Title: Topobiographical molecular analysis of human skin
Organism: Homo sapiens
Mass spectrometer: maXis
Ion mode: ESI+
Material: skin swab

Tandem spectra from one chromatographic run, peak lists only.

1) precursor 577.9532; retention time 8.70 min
115.1121	14
117.0911	11
173.1540	26
174.1566	3
175.1334	4
231.1956	7
233.1747	8
241.2000	2
243.1756	3
269.7182	8
270.2230	3
272.1963	3
289.2372	3
298.7397	8
299.2438	3
301.2160	3
327.7611	7
328.2629	3
330.2384	3
385.8038	2
568.9340	60
569.4359	46
569.9360	16
570.4367	3
571.4108	14
571.9123	12
572.4142	3
577.9494	100

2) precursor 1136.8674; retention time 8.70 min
109.1031	2
115.1117	2
117.0919	5
173.1541	8
191.1800	2
215.1174	2
231.1938	5
289.2363	3
349.2599	2
423.0924	2
483.3785	2
514.8846	2
518.3732	2
526.3843	2
559.3063	2
563.2629	2
845.2368	2
865.2726	2
910.6923	2
1093.3854	2
1119.8594	2
1120.8442	2
1122.2454	1
1125.0259	1
1126.2228	2
1136.8590	100

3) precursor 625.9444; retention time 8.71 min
133.0917	7
177.1155	8
199.1667	12
203.1012	7
217.0785	7
217.1400	7
227.2009	100
228.2045	21
247.1654	9
251.0627	7
262.2482	7
269.7122	7
282.2890	7
336.7675	7
341.2737	7
479.0520	7
490.2963	7
543.2889	12
582.4151	7
582.9056	21
596.9128	7
601.3559	7
616.9154	7
617.3895	7
623.4732	10
623.8283	8
623.9304	8
625.9438	42

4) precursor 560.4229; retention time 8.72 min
115.0742	13
115.1118	45
117.0915	29
118.0966	9
137.1102	8
141.1142	8
149.1308	8
173.1537	100
174.1526	19
175.1330	41
192.1076	8
227.2032	8
228.2112	8
231.1953	18
232.1892	12
233.1755	77
234.1730	15
286.2714	8
289.2331	19
291.2168	35
292.2201	14
319.2372	8
349.2621	26
407.2979	31
446.3226	10
465.3485	13
523.3935	12
557.8973	14

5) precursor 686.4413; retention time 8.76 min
95.0875	9
99.0836	9
115.0742	9
123.0499	11
163.1539	12
167.0573	11
173.1559	10
191.1087	10
224.1747	12
239.0964	11
244.0311	11
256.9661	11
269.7156	10
300.7155	13
305.1447	10
356.0896	10
423.3585	18
424.3409	11
433.2126	11
440.2176	16
442.2171	16
497.2745	10
582.8906	11
595.5296	10
665.4628	12
666.4586	10
683.4468	11
686.4367	100

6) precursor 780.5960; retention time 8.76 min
115.1125	12
117.0894	11
157.1227	5
161.1034	6
173.1551	19
174.1536	8
175.1315	5
177.1115	5
227.2003	15
228.2043	5
231.1959	6
233.1755	8
255.2311	18
256.2343	5
283.2596	4
365.1346	16
427.2968	4
505.3326	4
772.0833	7
773.5477	4
775.5366	5
777.5626	7
780.5931	100

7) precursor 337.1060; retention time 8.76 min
161.0933	6
250.0087	6
323.1568	5
335.1751	6
335.2334	6
337.1072	100

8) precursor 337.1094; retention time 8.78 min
95.0836	9
167.0804	7
271.1574	7
335.1986	8
337.1049	100

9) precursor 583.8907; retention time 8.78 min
97.1027	16
133.0849	22
141.1113	14
155.1014	26
177.1051	13
182.0900	13
183.1809	15
196.1074	13
226.2154	19
227.2007	100
228.2096	14
249.2140	14
255.2277	17
267.1553	15
272.2061	14
277.2314	16
279.7296	19
303.2306	17
329.2035	15
365.1279	14
551.4650	15
559.4290	15
580.4230	51
580.9266	39
581.4114	69
581.4739	21
581.9119	78
583.8958	85

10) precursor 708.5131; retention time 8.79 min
123.1249	10
141.1164	10
149.0993	11
165.1254	9
167.1087	9
201.1651	9
251.0504	15
255.2267	13
277.2148	10
327.0770	34
328.0840	21
364.1826	9
365.1376	24
383.0966	9
383.1422	58
384.1418	29
439.2014	76
439.2538	10
440.2067	24
480.8469	10
495.2617	33
497.2681	11
551.3275	14
663.4492	100
664.4518	40
665.4584	43
701.5120	10
708.5092	99

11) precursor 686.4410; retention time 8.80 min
119.0861	9
123.0433	7
145.1254	7
147.1177	7
173.1533	7
180.1315	7
191.1115	7
213.1624	8
227.1973	8
229.1042	9
255.1558	8
267.1585	8
277.9270	7
308.7289	9
321.2511	7
324.2979	8
327.1649	7
329.0786	12
339.2935	8
365.1963	7
396.2634	9
479.3788	7
614.4344	12
665.4520	8
666.4672	20
669.0430	8
684.4244	8
686.4383	100

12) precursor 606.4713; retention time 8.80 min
115.0791	6
115.1116	13
117.0907	8
173.1503	8
215.1438	5
227.1673	5
227.1977	6
233.1726	6
255.2316	4
280.1854	5
311.2141	5
318.2151	5
385.8449	5
467.3880	6
482.8632	5
551.0759	5
597.9539	16
598.2060	5
598.4556	13
598.9566	12
599.4587	9
600.4250	7
600.9429	9
601.4388	6
601.9404	5
604.4272	5
604.5016	6
606.4684	100

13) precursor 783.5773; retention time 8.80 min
115.0758	6
115.1125	16
116.1161	9
117.0925	5
173.1542	16
175.1356	8
227.1992	7
231.1972	9
233.1752	7
255.2317	5
309.2724	4
311.2926	5
338.1092	4
365.1319	14
366.1412	5
466.3615	5
485.3504	4
751.5912	5
773.0797	5
776.5538	6
777.4353	4
780.5934	100
780.8759	4
781.0956	99
781.2491	6
781.5945	65
782.0387	10
783.5717	86

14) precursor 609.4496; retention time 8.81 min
115.1120	8
117.0909	11
159.1344	4
173.1537	15
214.1520	6
231.1955	5
233.1744	11
269.7182	6
298.7344	7
301.2243	6
313.1977	5
327.7599	7
347.2839	6
405.3236	4
429.2774	5
543.3854	4
597.9547	32
598.4589	13
598.9553	13
599.4601	8
600.4299	15
600.9334	8
605.7962	5
606.4668	58
606.9680	88
607.4737	45
609.4482	100

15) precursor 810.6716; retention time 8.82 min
135.1248	9
145.1224	100
146.1276	14
217.1814	26
218.1883	11
227.2000	10
255.2315	16
261.3123	10
283.2599	11
289.2343	49
290.2375	13
290.7257	12
361.2912	13
365.1292	13
433.3540	10
465.3751	11
466.3684	11
495.4210	10
497.3656	10
505.4047	20
577.4644	13
650.5108	11
719.9675	10
724.8891	10
789.2391	10
793.6391	29
808.5908	13
810.6704	42

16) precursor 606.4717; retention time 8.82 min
115.0757	3
115.1138	3
117.0901	3
118.0915	2
173.1532	17
174.1572	2
175.1336	3
231.1953	5
233.1727	3
243.1767	3
269.7191	5
289.2379	2
298.7379	4
327.7620	3
328.2655	2
347.2764	3
357.2848	2
429.2827	2
545.3710	2
597.9543	28
598.4583	18
598.9608	9
599.4594	2
600.4307	6
600.9315	3
601.4248	2
603.4208	2
606.4683	100

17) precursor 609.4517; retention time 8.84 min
115.1125	13
117.0920	9
173.1543	27
174.1573	4
175.1321	4
214.1542	4
231.1949	13
233.1730	10
269.7202	6
270.2189	3
272.1981	4
289.2382	6
298.7407	5
327.7590	5
423.3611	16
424.3651	5
597.9548	21
598.4562	25
598.9570	10
599.4589	4
600.4320	11
600.9313	14
601.4403	3
606.4687	93
606.9697	72
607.4708	44
609.4469	100

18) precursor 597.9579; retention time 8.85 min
115.1115	26
117.0909	13
141.1147	24
159.1385	6
173.1545	45
175.1338	17
191.1636	7
231.1964	38
232.1926	6
233.1750	16
241.1993	12
250.2010	8
251.1836	6
269.7192	36
270.2241	8
272.1989	11
289.2408	8
291.2177	6
298.7402	19
299.2364	6
327.7605	16
330.2409	7
347.2753	6
356.7789	6
366.2796	7
405.3275	6
589.4367	7
597.9535	100

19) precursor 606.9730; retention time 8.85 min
115.1123	9
117.0906	5
173.1542	15
174.1579	3
175.1336	3
214.1541	2
231.1951	5
232.1981	2
233.1750	7
243.1748	2
269.7211	4
270.2206	3
272.1968	3
289.2379	4
298.7400	5
299.2427	3
327.7631	2
328.2617	2
405.3247	2
423.3620	3
597.9552	39
598.4555	22
598.9561	11
599.4559	3
600.4360	11
600.9329	5
601.4380	2
606.9689	100

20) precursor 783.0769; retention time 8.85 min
115.1113	14
117.0928	6
146.1066	3
159.1375	5
173.1541	22
174.1602	4
175.1330	6
231.1937	8
233.1802	3
241.2037	6
255.2340	4
311.2245	4
327.7657	3
365.1365	23
366.1383	13
423.8249	5
447.3064	4
503.3514	4
677.4897	4
772.0743	8
772.5863	5
773.0724	6
779.7420	5
780.1746	4
780.4036	5
780.5932	100
781.0933	86
783.0707	77

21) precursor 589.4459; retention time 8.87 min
115.1129	45
117.0930	20
159.1397	16
173.1538	100
174.1579	26
175.1324	17
227.2003	10
231.1937	34
233.1753	45
290.2344	11
290.7325	11
291.2147	34
349.2594	17
369.3494	10
407.2991	13
425.3071	19
465.3501	15
475.3564	10
483.3493	12
523.3829	17
524.3871	12
580.4260	9
586.3710	9
586.4364	10
586.9393	12
587.3145	14
587.4371	25
589.4488	14

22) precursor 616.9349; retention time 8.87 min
107.9660	7
109.1052	7
111.0409	8
141.1116	7
173.1549	11
187.1116	7
191.0318	7
195.1370	8
197.0831	8
231.1928	14
233.1737	7
255.2353	8
289.2354	8
295.2321	8
295.2586	8
309.2792	11
310.2679	8
385.8098	8
393.3520	8
425.3661	9
459.3766	7
525.9561	8
606.2221	8
608.4120	11
608.9243	19
613.4456	12
614.4484	11
616.9344	100

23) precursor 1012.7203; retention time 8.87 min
111.1205	4
173.1559	4
183.1675	4
199.1662	4
216.9263	4
227.2003	100
228.2031	10
229.2065	4
283.2626	3
353.1731	4
359.2820	5
399.2690	4
426.2967	4
439.8339	4
465.3593	3
481.2830	4
648.4285	4
705.5040	4
740.5768	4
833.4641	4
933.1125	4
951.4641	4
1009.3651	4
1010.8017	5
1012.7124	53

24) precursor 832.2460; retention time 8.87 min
207.0291	9
221.0874	11
225.0387	16
239.0951	26
255.2384	7
269.2401	8
285.0100	25
288.0167	8
299.0597	43
300.0619	12
301.0635	11
341.0186	15
344.9712	8
355.0693	62
356.0702	23
357.0705	7
359.0238	24
360.0266	9
361.0213	13
382.2332	7
401.9895	8
415.0370	27
419.9967	10
429.0889	11
430.0871	8
489.0579	11
830.2014	8
832.2397	100

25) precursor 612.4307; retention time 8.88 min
115.1116	6
117.0899	3
173.1545	10
214.1568	6
231.1940	5
243.1757	10
272.1955	5
301.2163	4
600.4311	10
600.9344	14
601.4327	6
608.9456	91
609.4474	100
609.9485	64
610.4504	20
612.4278	35

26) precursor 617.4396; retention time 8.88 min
109.1031	8
115.1107	10
117.0877	8
120.9659	7
139.0751	7
159.1185	7
160.1383	7
173.1536	19
193.1424	7
233.1756	7
251.1763	11
259.2082	10
260.2111	7
269.7221	7
282.2558	6
284.2333	7
311.3095	7
333.1676	9
334.7821	7
338.2323	7
387.2090	9
435.3007	7
608.4175	15
608.9260	20
611.9629	14
613.4639	7
614.4935	8
617.4352	100

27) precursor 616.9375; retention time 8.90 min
173.1519	19
233.1786	13
249.0589	10
278.2451	10
280.1786	10
293.1748	9
309.2844	13
309.9911	10
423.1851	10
561.4008	9
608.4205	40
608.9147	14
608.9590	10
611.9691	20
612.9267	28
613.4379	16
614.4894	16
614.9656	10
616.9346	100

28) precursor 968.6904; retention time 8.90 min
147.1128	5
184.9097	5
199.1694	4
199.2015	5
205.0923	4
226.1944	4
227.2005	100
227.2579	4
228.2032	25
255.2256	8
256.2350	4
269.2520	5
309.2809	5
317.1767	4
335.8961	5
403.3017	4
503.2532	5
563.4376	5
659.4352	5
783.0511	4
795.8601	4
885.6557	4
922.0347	7
930.7025	4
951.6699	5
966.6238	5
966.7116	5
968.6863	52

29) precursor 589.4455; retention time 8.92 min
115.0763	14
115.1115	58
117.0919	51
137.1080	9
173.1535	100
174.1507	13
175.1326	37
195.0731	8
203.1648	17
216.1627	9
231.1951	12
233.1741	47
261.2104	8
270.2187	9
290.2155	8
291.2180	29
298.2692	8
302.8188	9
349.2599	12
407.2967	11
425.3039	10
465.3391	20
498.3194	9
523.3851	18
582.4424	9
586.4472	10
586.9108	14
587.4153	9

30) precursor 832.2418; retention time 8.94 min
167.0609	11
221.0825	23
223.0668	12
225.0438	47
239.0971	16
281.0501	29
283.0315	13
285.0125	37
299.0636	62
300.0636	12
304.0170	13
324.9862	12
326.9815	10
344.9779	24
355.0713	62
356.0717	24
357.0702	33
359.0288	19
400.9838	11
419.9971	12
429.0905	22
503.1096	24
504.1074	11
577.1250	31
578.1302	18
580.1353	11
652.5777	11
832.2380	100

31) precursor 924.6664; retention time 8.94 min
227.2000	26
247.9339	5
321.9285	6
545.9601	5
565.9606	8
677.9770	15
789.9883	12
922.0100	100
923.0126	19
924.6566	9

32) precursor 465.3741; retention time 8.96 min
119.0882	6
132.9885	5
149.0264	6
152.1174	5
158.9655	6
171.1526	4
172.1384	7
195.1396	5
225.1192	5
227.1955	4
231.0280	6
324.2333	5
332.8169	5
335.3024	5
341.2187	5
462.4062	5
463.3539	5
465.3705	100

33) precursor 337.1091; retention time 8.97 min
85.0185	4
105.0342	5
151.0987	4
251.1700	5
306.2432	4
335.1764	4
337.1047	100

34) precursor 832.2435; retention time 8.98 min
149.0448	17
207.0330	18
221.0848	19
225.0435	47
239.0945	24
240.0988	16
281.0493	15
283.0514	19
285.0100	37
295.1036	12
299.0621	47
301.0557	16
326.9645	17
344.9802	19
345.9772	19
355.0678	81
356.0727	46
357.0653	21
359.0237	13
369.1252	14
373.0793	22
400.9800	13
401.9808	20
418.9998	15
429.0918	27
504.1134	15
577.1289	19
832.2381	100

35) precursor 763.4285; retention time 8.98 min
116.0788	9
125.0984	9
129.9884	9
142.9336	9
157.1011	11
231.1581	9
255.2364	11
259.1122	11
283.1718	9
283.2608	10
287.1435	9
298.7363	9
301.2087	9
345.2210	9
359.2669	11
383.3262	9
473.1310	10
542.1653	9
643.4801	49
644.4776	26
646.7993	10
662.4923	27
675.5539	9
733.4791	10
759.5622	10
760.5531	11
761.8499	9
763.4257	100

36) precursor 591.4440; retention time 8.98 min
99.0776	8
115.1083	13
117.0920	14
145.0152	7
173.1520	20
175.1298	11
180.8794	8
199.1283	7
214.1476	9
215.1438	7
227.1643	7
233.1855	10
241.2038	9
242.8431	7
256.2304	7
266.2462	7
289.2327	8
293.2124	8
301.2156	7
307.1912	11
307.2983	7
339.2166	7
352.1762	7
362.2502	9
365.1301	8
423.9233	8
589.3887	11
591.4456	100

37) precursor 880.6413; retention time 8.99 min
117.0942	7
199.1680	10
227.2017	100
228.2047	33
229.2020	6
243.0973	9
253.2920	6
255.2358	15
269.2392	7
287.1469	6
309.2846	6
310.2820	6
411.1672	7
453.0747	6
479.4138	6
503.6551	6
532.3498	6
587.4404	6
685.4132	7
759.5032	6
779.5451	6
788.6058	6
796.0403	10
833.5102	7
835.5894	9
870.5508	7
878.1168	6
880.6380	57

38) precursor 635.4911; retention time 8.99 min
117.0949	10
151.1480	4
159.1461	4
173.1527	12
174.1514	4
183.1379	5
214.1519	4
219.1781	5
231.1967	15
247.2375	4
255.2269	7
269.7194	7
283.2636	6
284.2726	4
298.7474	5
322.8997	5
472.8932	4
482.4047	4
543.3604	4
597.4479	4
626.9760	13
627.4795	9
627.9775	6
629.9492	9
632.4696	4
633.4271	6
633.4615	9
635.4891	100

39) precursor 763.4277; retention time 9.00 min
95.0507	7
107.0837	7
109.0990	7
129.9839	7
143.1077	7
215.1438	10
219.2105	7
221.0719	7
232.0053	7
233.1757	12
255.2295	13
258.2042	10
272.9152	7
283.2575	18
284.1798	7
299.2521	9
371.1040	8
414.2368	9
414.3218	7
465.2631	7
643.4743	40
644.4793	20
645.4916	17
662.4937	14
663.5623	7
759.5578	7
760.6027	9
763.4260	100

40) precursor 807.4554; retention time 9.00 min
118.0924	14
214.9310	8
227.2093	8
233.1714	8
237.2432	8
255.1686	8
255.2335	8
269.7121	8
271.2062	8
283.1217	8
283.2667	8
293.2874	8
300.2296	9
309.2776	13
387.7962	8
411.9417	8
507.3832	8
643.5395	8
655.4034	8
687.5063	21
688.5069	9
705.5253	8
706.5223	12
799.4601	9
802.5718	8
804.0820	8
805.5563	12
807.4489	100

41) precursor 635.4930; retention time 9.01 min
115.0764	3
115.1111	4
117.0914	4
173.1539	11
231.1928	5
233.1729	3
251.1827	2
269.7209	6
270.7321	3
283.2633	6
298.7400	3
299.7440	2
422.2426	2
582.8571	2
597.3992	2
626.9745	11
627.4761	14
627.6782	2
627.9796	4
628.0817	2
628.4962	2
629.4490	4
629.9638	4
632.5789	2
633.4265	5
633.5524	3
633.5957	3
635.4898	100

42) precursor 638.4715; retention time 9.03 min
115.0750	3
115.1128	9
117.0915	10
173.1543	12
175.1324	5
231.1974	5
233.1748	8
243.1759	3
269.7204	8
272.1971	4
298.7415	9
347.2798	4
407.2966	3
621.4131	3
626.9789	18
627.4756	22
627.9808	9
629.4526	7
635.4902	100
635.6793	3
635.9918	94
636.4921	50
638.4699	97

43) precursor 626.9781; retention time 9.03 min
98.1044	11
115.1120	31
117.0907	17
173.1544	45
227.1973	13
231.1935	30
233.1745	22
269.7202	25
272.1992	19
283.2572	18
289.2384	18
291.2175	13
292.2227	11
298.7379	29
299.2350	21
301.2203	12
327.7625	20
356.7763	14
357.2778	11
371.1071	14
443.8375	11
463.3591	11
591.4565	10
618.4751	11
623.4592	14
624.5292	18
624.7928	22
626.9753	100

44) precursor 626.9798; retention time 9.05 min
115.1116	22
116.1165	7
117.0912	28
173.1543	28
175.1360	9
176.1354	7
193.1466	6
214.1568	8
231.1957	20
233.1750	10
241.2042	8
243.1740	7
255.2417	7
269.7184	15
270.2223	6
272.1987	8
289.2371	6
298.7417	14
299.2442	6
301.2170	5
327.7564	10
328.2656	5
330.2412	13
356.7831	6
385.8097	6
405.3189	8
624.5532	5
626.9770	100

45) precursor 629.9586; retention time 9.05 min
115.1122	43
117.0927	21
173.1547	62
174.1576	16
175.1328	10
214.1555	11
231.1958	55
232.1899	10
233.1748	45
243.1753	19
249.2078	11
250.2006	10
269.7189	20
270.2209	17
272.1999	19
272.6967	16
283.2627	13
289.2400	21
290.2325	12
298.7432	24
301.2196	30
327.7593	10
328.2649	13
405.3229	15
626.9762	100
627.4764	73
627.9809	51
629.9521	20

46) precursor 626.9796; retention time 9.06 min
115.1119	24
117.0911	9
173.1546	54
174.1570	5
175.1329	8
214.1547	8
231.1955	17
233.1760	10
241.2011	4
243.1770	5
251.1859	3
269.7196	21
270.2210	8
270.7249	3
272.1972	8
289.2368	13
291.2183	7
298.7397	15
299.2427	6
301.2195	5
327.7601	11
328.2637	8
330.2358	7
347.2780	3
356.7830	4
385.8014	4
405.3236	3
626.9764	100

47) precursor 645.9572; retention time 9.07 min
139.1127	9
173.1513	8
191.1775	7
233.1716	8
256.2082	9
277.2215	10
281.2427	12
302.1999	10
329.1729	12
338.2251	8
445.2586	9
555.8563	8
576.4885	10
628.9441	8
637.4443	13
637.9407	16
638.4314	9
638.7397	8
638.9457	8
642.4465	16
642.9489	13
642.9998	9
643.1423	8
643.4857	8
643.5473	13
645.9531	100

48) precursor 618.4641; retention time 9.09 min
101.0985	17
115.0742	11
115.1135	16
116.1173	13
117.0938	25
118.0945	13
173.1556	100
174.1557	18
175.1332	25
203.1682	11
211.0834	11
231.1958	53
232.1942	12
233.1754	28
234.1728	9
249.2046	13
283.2588	9
290.2852	9
291.2177	27
328.2554	9
349.2587	20
407.3012	12
465.3383	12
581.4216	16
603.5842	9
616.4228	18
616.5356	12
616.9444	18

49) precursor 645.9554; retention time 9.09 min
115.1156	12
173.1547	18
222.1491	9
231.1959	9
255.2338	8
267.2333	8
281.2507	10
298.3035	7
309.2006	8
309.2880	7
367.1403	7
529.2532	8
581.3651	7
600.9760	7
637.9360	12
641.9543	9
642.4515	48
642.9483	11
643.1478	7
643.4461	10
643.4929	9
645.9526	100

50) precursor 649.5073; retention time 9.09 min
117.0904	24
173.1540	24
175.1345	9
233.1756	10
249.2046	11
280.1953	12
309.1971	11
309.2251	10
337.1058	15
338.1064	9
369.9380	10
425.0948	10
429.3521	10
469.2726	10
521.3654	10
626.9958	11
637.4317	14
640.9803	21
641.4808	11
645.9554	68
646.0612	11
646.4548	100
646.9557	53
647.3758	11
647.4312	27
647.4510	20
647.9311	13
649.5027	87

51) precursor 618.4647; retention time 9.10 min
115.1104	29
117.0907	32
118.0962	10
173.1539	100
174.1553	17
175.1345	51
176.1398	10
203.1624	10
231.1566	9
231.1949	48
232.1961	17
233.1737	36
261.2094	7
289.2354	12
291.2190	30
311.2898	8
349.2592	21
407.2958	17
407.3783	11
465.3475	8
466.3458	10
523.3796	12
582.4301	7
591.4272	7
599.4395	8
615.4507	7
615.9407	12
616.4277	8
